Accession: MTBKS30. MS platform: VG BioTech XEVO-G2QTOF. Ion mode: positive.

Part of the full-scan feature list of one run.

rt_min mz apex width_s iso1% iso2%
2.73 402.577 9.4e2 1 - -
2.73 747.164 6.9e2 1 - -
2.73 619.245 6.1e2 2 - -
2.73 339.156 7.4e2 1 - -
2.73 804.126 5.4e2 1 - -
2.74 132.044 9.4e2 3 - -
2.74 762.119 6.4e2 1 - -
2.74 708.207 4.7e2 1 - -
2.74 1417.355 4.3e2 1 - -
2.74 289.111 9.9e2 1 - -
2.74 449.194 5.1e2 0 - -
2.74 708.184 8.6e2 1 - -
2.74 803.153 8.6e2 0 47 -
2.74 693.207 6.1e2 2 - -
2.74 762.109 1.0e3 1 56 -
2.74 735.661 5.5e2 3 - -
2.75 447.113 6.6e2 1 - -
2.75 658.174 5.0e2 1 - -
2.75 619.243 4.4e2 1 - -
2.75 718.128 5.7e2 1 - -
2.75 356.106 5.4e2 1 - -
2.75 308.171 4.9e2 2 - -
2.75 711.222 7.8e2 2 - -
2.75 518.126 7.6e2 1 - -
2.75 110.019 7.0e2 2 - -
2.75 689.178 4.3e2 2 - -
2.75 515.112 9.6e2 1 - -
2.75 736.648 5.2e2 2 21 -
2.75 718.109 4.7e2 1 53 -
2.75 1417.379 1.2e3 1 - -
2.75 726.218 1.1e3 2 - -
2.75 809.114 7.1e2 2 - -
2.75 196.097 5.6e2 0 - -
2.75 1116.226 4.3e2 3 - -
2.76 518.145 1.2e3 2 - -
2.76 747.146 1.1e3 1 - -
2.76 736.159 9.1e2 3 43 -
2.76 1418.409 6.6e2 2 - -
2.76 1090.244 5.1e2 2 32 -
2.76 1470.283 4.5e2 2 98 -
2.76 324.110 4.3e2 2 - -
2.76 132.043 8.2e2 3 - -
2.76 803.124 1.1e3 1 - -
2.76 213.074 9.6e2 0 - -
2.76 619.234 4.5e2 1 - -
2.76 808.129 8.7e2 1 53 -
2.76 762.119 8.3e2 1 - -
2.76 448.203 5.6e2 1 48 -
2.76 205.121 5.1e2 2 - -
2.76 726.236 9.2e2 1 - -
2.76 1417.391 8.1e2 1 - -
2.76 403.075 6.7e2 1 - -
2.76 735.639 5.4e2 1 - -
2.77 518.135 1.2e3 1 - -
2.77 448.186 5.5e2 1 - -
2.77 727.230 4.8e2 3 34 -
2.77 808.118 1.3e3 1 - -
2.77 251.143 1.3e3 1 - -
2.77 659.162 9.4e2 5 - -
2.77 447.114 8.1e2 1 - -
2.77 196.095 8.9e2 1 - -
2.78 251.132 9.0e2 1 - -
2.78 1417.366 7.3e2 1 - -
2.78 662.170 6.3e2 2 - -
2.78 658.140 9.1e2 1 - -
2.78 289.118 6.9e2 1 - -
2.78 518.126 6.5e2 1 - -
2.78 487.125 5.6e2 1 - -
2.78 1417.416 5.4e2 1 - -
2.78 182.985 4.8e2 1 - -
2.78 402.573 8.4e2 1 - -
2.78 762.097 5.8e2 2 - -
2.78 736.152 5.3e2 2 - -
2.78 803.144 8.0e2 2 - -
2.78 189.068 6.5e2 1 - -
2.79 726.226 8.5e2 1 - -
2.79 295.058 7.1e2 1 - -
2.79 736.172 6.0e2 1 - -
2.79 242.176 5.0e2 3 - -
2.79 448.194 4.8e2 1 - -
2.79 693.178 4.5e2 2 - -
2.79 345.137 4.4e2 2 - -
2.79 705.164 9.7e2 1 - -
2.79 518.138 7.7e2 1 - -
2.80 914.285 6.5e2 1 - -
2.80 413.136 5.9e2 1 - -
2.80 726.213 5.1e2 1 - -
2.80 708.169 6.8e2 1 - -
2.80 488.240 4.8e2 3 - -
2.80 266.158 4.6e2 1 - -
2.81 406.210 1.2e3 1 - -
2.81 674.147 6.6e2 3 27 -
2.81 711.220 4.3e2 2 - -
2.81 674.154 5.8e2 1 31 -
2.81 402.579 4.7e2 1 - -
2.81 443.229 4.5e2 2 - -
2.81 281.099 7.0e2 3 - -
2.81 913.287 8.9e2 1 - -
2.82 295.058 7.7e2 0 - -
2.82 487.118 5.5e2 2 - -
2.82 213.081 4.7e2 1 - -
2.82 404.139 4.4e2 1 - -
2.82 413.142 8.1e2 2 - -
2.82 705.186 4.4e2 1 - -
2.82 399.103 1.1e3 1 24 -
2.83 689.169 4.4e2 2 - -
2.83 399.107 1.3e3 1 - -
2.83 705.173 1.0e3 3 - -
2.83 913.295 5.9e2 1 - -
2.83 345.130 5.0e2 3 - -
2.83 355.109 8.2e2 1 23 -
2.83 1417.357 4.4e2 1 - -
2.83 693.189 7.3e2 1 - -
2.83 1418.394 5.0e2 1 - -
2.83 110.020 4.5e2 5 - -
2.84 499.133 7.5e2 1 - -
2.84 516.116 6.9e2 1 - -
2.84 337.094 4.7e2 1 - -
2.84 182.092 6.4e2 1 - -
2.84 499.120 5.0e2 2 - -
2.84 454.168 7.0e2 1 - -
2.84 726.217 5.9e2 1 - -
2.84 518.128 4.9e2 1 - -
2.84 345.135 4.7e2 1 - -
2.85 487.121 1.1e3 1 - -
2.85 179.034 8.4e2 3 - -
2.85 658.143 7.9e2 1 - -
2.85 474.108 5.1e2 1 - -
2.85 137.059 5.3e2 4 - -
2.85 337.089 7.1e2 1 - -
2.85 518.146 5.2e2 3 - -
2.85 402.573 6.1e2 2 - -
2.85 1416.370 5.2e2 1 - -
2.85 689.180 5.0e2 1 59 -
2.86 706.173 7.5e2 0 - -
2.86 726.226 6.0e2 2 52 -
2.86 499.126 6.5e2 2 36 25
2.86 736.155 6.2e2 3 73 -
2.86 747.144 5.5e2 1 - -
2.86 337.092 5.2e2 2 - -
2.86 659.147 4.4e2 1 - -
2.87 179.037 4.7e2 1 - -
2.87 205.123 4.5e2 1 - -
2.87 267.160 1.4e3 1 - -
2.87 663.335 8.0e2 1 - -
2.87 248.122 6.8e2 1 - -
2.87 1415.357 5.0e2 3 - -
2.87 619.254 5.6e2 2 - -
2.87 1416.383 4.4e2 1 - -
2.88 499.133 7.4e2 1 - -
2.88 706.181 6.3e2 1 - -
2.88 595.267 6.7e2 1 - -
2.88 224.127 5.1e2 2 - -
2.88 518.135 4.6e2 2 - -
2.88 142.086 7.5e2 2 - -
2.89 516.116 6.9e2 2 - -
2.89 355.093 6.7e2 1 - -
2.89 663.349 5.2e2 1 - -
2.89 1418.405 6.3e2 2 - -
2.89 595.257 1.1e3 2 - -
2.89 1415.389 5.1e2 1 - -
2.89 1417.421 4.9e2 1 - -
2.89 487.128 1.0e3 1 - -
2.89 355.103 9.5e2 3 - -
2.89 706.173 6.0e2 1 - -
2.89 973.339 5.6e2 1 - -
2.90 295.061 1.3e3 7 - -
2.90 660.155 6.3e2 1 - -
2.90 1418.375 6.2e2 1 - -
2.90 448.118 4.6e2 2 - -
2.90 487.120 7.4e2 3 - -
2.90 708.166 5.3e2 2 - -
2.91 142.085 5.0e2 3 - -
2.91 692.211 9.1e2 1 - -
2.91 660.181 8.0e2 1 54 -
2.91 499.117 5.3e2 1 - -
2.91 658.165 7.1e2 1 - -
2.92 705.156 9.5e2 1 - -
2.92 660.167 9.9e2 2 - -
2.92 147.080 4.8e2 1 - -
2.92 706.168 4.6e2 1 - -
2.92 693.187 9.8e2 1 - -
2.92 773.200 6.8e2 1 - -
2.92 516.128 5.1e2 1 - -
2.92 413.171 4.9e2 1 - -
2.92 273.059 5.3e2 1 - -
2.92 595.248 4.6e2 1 - -
2.93 693.207 6.1e2 1 - -
2.93 251.138 9.3e2 3 - -
2.93 708.179 7.9e2 1 - -
2.93 705.165 9.7e2 2 - -
2.93 693.196 7.7e2 1 - -
2.93 466.113 6.4e2 1 - -
2.93 413.164 4.9e2 3 - -
2.94 487.126 5.2e2 3 - -
2.94 773.223 5.1e2 2 - -
2.94 189.091 8.6e2 1 - -
2.94 773.210 6.8e2 1 - -
2.94 295.057 6.2e2 2 - -
2.94 147.079 5.9e2 3 - -
2.94 517.143 9.3e2 1 - -
2.94 466.106 6.7e2 2 32 -
2.95 684.238 7.4e2 2 - -
2.95 242.142 9.4e2 1 - -
2.95 660.173 7.7e2 1 - -
2.95 189.090 9.2e2 1 - -
2.95 355.103 1.1e3 2 - -
2.95 387.146 1.0e3 1 33 -
2.95 234.134 4.5e2 2 - -
2.96 515.124 1.0e3 1 43 80
2.96 711.198 4.5e2 3 - -
2.96 684.227 6.6e2 2 - -
2.96 516.118 4.9e2 1 - -
2.96 251.138 1.2e3 6 - -
2.96 205.122 8.1e2 2 - -
2.96 658.156 6.0e2 2 - -
2.96 387.156 1.3e3 3 - -
2.97 693.194 6.1e2 1 - -
2.97 110.019 4.8e2 1 - -
2.97 466.114 4.8e2 1 - -
2.97 515.120 1.1e3 2 - -
2.97 692.176 7.5e2 3 - -
2.97 705.156 4.9e2 1 - -
2.97 515.109 8.8e2 1 - -
2.97 666.223 4.6e2 1 - -
2.98 658.145 4.8e2 1 - -
2.98 693.184 4.5e2 1 - -
2.98 710.183 4.7e2 1 - -
2.98 660.171 6.8e2 1 58 -
2.98 353.086 5.9e2 3 - -
2.98 649.209 5.9e2 1 - -
2.99 158.961 1.3e3 9 - -
2.99 705.176 5.3e2 2 - -
2.99 130.966 5.6e2 3 - -
2.99 153.054 4.3e2 2 - -
3.00 650.217 4.7e2 1 - -
3.00 660.172 9.2e2 1 - -
3.00 266.156 4.8e2 1 - -
3.00 710.189 7.7e2 1 - -
3.00 627.145 6.8e2 1 - -
3.00 649.205 6.5e2 2 - -
3.01 535.149 6.6e2 1 - -
3.01 707.181 8.7e2 2 - -
3.01 579.199 5.1e2 1 - -
3.01 499.123 4.7e2 2 - -
3.01 179.035 4.5e2 1 - -
3.01 130.159 6.6e2 3 - -
3.01 266.159 4.9e2 1 - -
3.02 535.135 5.8e2 1 - -
3.02 181.046 4.9e2 1 - -
3.02 164.041 4.3e2 2 - -
3.02 355.109 1.1e3 1 - -
3.02 660.165 9.6e2 1 49 -
3.02 579.215 5.7e2 2 - -
3.02 347.115 4.3e2 1 - -
3.02 710.198 8.7e2 2 - -
3.03 365.138 4.7e2 2 - -
3.03 709.210 1.3e3 1 - -
3.03 691.219 4.4e2 2 - -
3.03 209.153 5.4e2 3 - -
3.03 648.199 9.5e2 1 - -
3.03 153.128 5.3e2 2 - -
3.03 692.202 5.2e2 2 - -
3.03 517.127 1.2e3 1 42 -
3.03 149.072 5.4e2 1 - -
3.03 144.080 4.4e2 1 - -
3.03 692.178 5.5e2 1 - -
3.03 658.158 4.9e2 1 - -
3.04 691.198 1.1e3 2 - -
3.04 153.125 4.5e2 1 - -
3.04 318.154 7.0e2 3 - -
3.04 517.150 5.3e2 1 - -
3.05 403.195 1.1e3 2 - -
3.05 301.038 7.6e2 2 - -
3.05 318.148 6.7e2 1 - -
3.05 251.142 5.4e2 1 - -
3.05 762.097 4.8e2 1 - -
3.05 1063.279 4.5e2 1 - -
3.06 179.036 6.6e2 1 - -
3.06 403.188 1.3e3 3 - -
3.07 710.194 4.5e2 1 - -
3.07 601.085 5.6e2 2 - -
3.07 338.092 4.6e2 3 - -
3.07 558.617 4.6e2 1 - -
3.07 1116.196 8.7e2 1 - -
3.07 1117.223 1.0e3 3 42 -
3.07 913.699 7.5e2 2 - -
3.07 175.148 6.9e2 2 - -
3.07 728.669 5.7e2 2 - -
3.07 561.104 4.5e2 1 - -
3.07 913.715 6.9e2 2 - -
3.07 1115.199 4.7e2 1 - -
3.08 763.121 9.6e2 1 - -
3.08 301.035 4.6e2 1 - -
3.08 1117.202 1.3e3 4 - -
3.08 558.102 9.5e2 1 - -
3.08 543.135 7.8e2 4 - -
3.08 395.051 4.4e2 1 - -
3.08 515.116 1.3e3 2 - -
3.08 1116.183 8.5e2 3 - -
3.08 265.154 4.6e2 1 27 -
3.08 763.107 1.1e3 2 - -
3.08 135.043 6.5e2 2 - -
3.08 728.168 6.5e2 3 - -
3.08 561.114 6.2e2 2 - -
3.08 270.007 4.3e2 2 - -
3.09 1116.207 8.8e2 2 - -
3.09 301.043 6.4e2 1 - -
3.09 735.149 4.7e2 2 53 -
3.09 558.611 1.0e3 3 - -
3.09 560.613 1.4e3 2 - -
3.09 179.033 7.5e2 5 - -
3.09 762.118 4.5e2 0 - -
3.09 913.201 9.5e2 1 - -
3.09 354.086 7.4e2 2 - -
3.09 914.700 4.5e2 1 - -
3.09 558.112 1.1e3 1 - -
3.09 737.156 7.3e2 2 - -
3.09 394.053 7.2e2 1 - -
3.09 1118.212 5.7e2 2 - -
3.09 499.130 5.7e2 1 - -
3.09 403.196 5.2e2 1 21 -
3.10 544.139 6.6e2 1 - -
3.10 135.045 4.6e2 1 - -
3.10 1116.229 9.0e2 1 - -
3.10 543.123 4.7e2 2 69 -
3.11 707.195 7.7e2 1 - -
3.11 135.042 5.8e2 2 - -
3.11 914.213 4.5e2 2 - -
3.11 251.139 6.8e2 1 - -
3.11 579.260 7.7e2 2 - -
3.11 257.156 7.3e2 2 18 -
3.11 171.100 6.5e2 2 - -
3.11 227.089 4.6e2 1 - -
3.11 401.167 5.8e2 1 - -
3.12 474.257 9.8e2 1 - -
3.12 601.087 5.7e2 1 24 -
3.12 543.628 4.5e2 1 - -
3.12 543.639 7.1e2 1 - -
3.12 558.110 4.8e2 1 - -
3.12 708.174 4.8e2 1 - -
3.12 736.156 1.0e3 2 - -
3.12 179.031 7.3e2 2 - -
3.12 551.122 7.1e2 3 - -
3.12 691.182 4.5e2 0 - -
3.12 378.212 4.5e2 3 - -
3.12 227.092 4.4e2 3 - -
3.12 354.091 1.0e3 5 - -
3.12 1116.188 6.6e2 2 - -
3.13 763.113 7.6e2 1 - -
3.13 401.156 4.4e2 2 - -
3.13 264.121 8.4e2 3 - -
3.13 517.134 6.4e2 4 - -
3.15 517.121 5.1e2 2 - -
3.15 611.176 4.5e2 2 - -
3.15 595.188 5.7e2 2 - -
3.15 147.045 4.5e2 2 - -
3.15 165.048 7.8e2 2 - -
3.15 209.151 5.1e2 3 - -
3.16 239.128 9.6e2 3 - -
3.16 611.150 5.8e2 3 - -
3.16 454.018 5.0e2 1 - -
3.16 595.256 1.0e3 1 - -
3.16 595.201 6.1e2 3 - -
3.16 402.183 5.6e2 1 - -
3.16 559.104 5.0e2 1 - -
3.16 265.152 4.6e2 4 - -
3.16 660.168 4.4e2 2 - -
3.16 357.107 6.9e2 1 - -
3.16 426.176 4.6e2 4 - -
3.16 225.146 4.4e2 1 - -
3.17 251.138 6.3e2 1 - -
3.17 225.150 5.3e2 2 - -
3.17 466.135 4.5e2 1 - -
3.17 264.124 7.0e2 1 - -
3.17 181.047 6.5e2 2 - -
3.17 607.149 4.3e2 1 - -
3.17 579.275 7.3e2 1 - -
3.17 303.105 4.4e2 1 - -
3.17 354.095 7.8e2 1 - -
3.18 325.071 6.4e2 3 - -
3.18 181.085 5.1e2 1 - -
3.18 393.064 8.5e2 1 - -
3.18 303.099 6.5e2 2 - -
3.18 495.219 6.0e2 2 64 -
3.18 354.090 5.5e2 1 - -
3.18 622.264 4.3e2 1 - -
3.19 607.156 5.6e2 2 35 -
3.19 227.164 4.9e2 3 - -
3.19 181.088 4.7e2 1 - -
3.19 219.101 1.1e3 3 - -
3.19 535.151 5.1e2 2 - -
3.20 641.180 4.8e2 1 - -
3.20 295.164 8.2e2 2 - -
3.20 607.146 4.3e2 1 - -
3.20 578.270 8.3e2 1 - -
3.20 595.273 5.4e2 2 33 -
3.20 443.222 4.4e2 1 - -
3.20 209.117 1.0e3 3 - -
3.20 207.067 6.2e2 3 - -
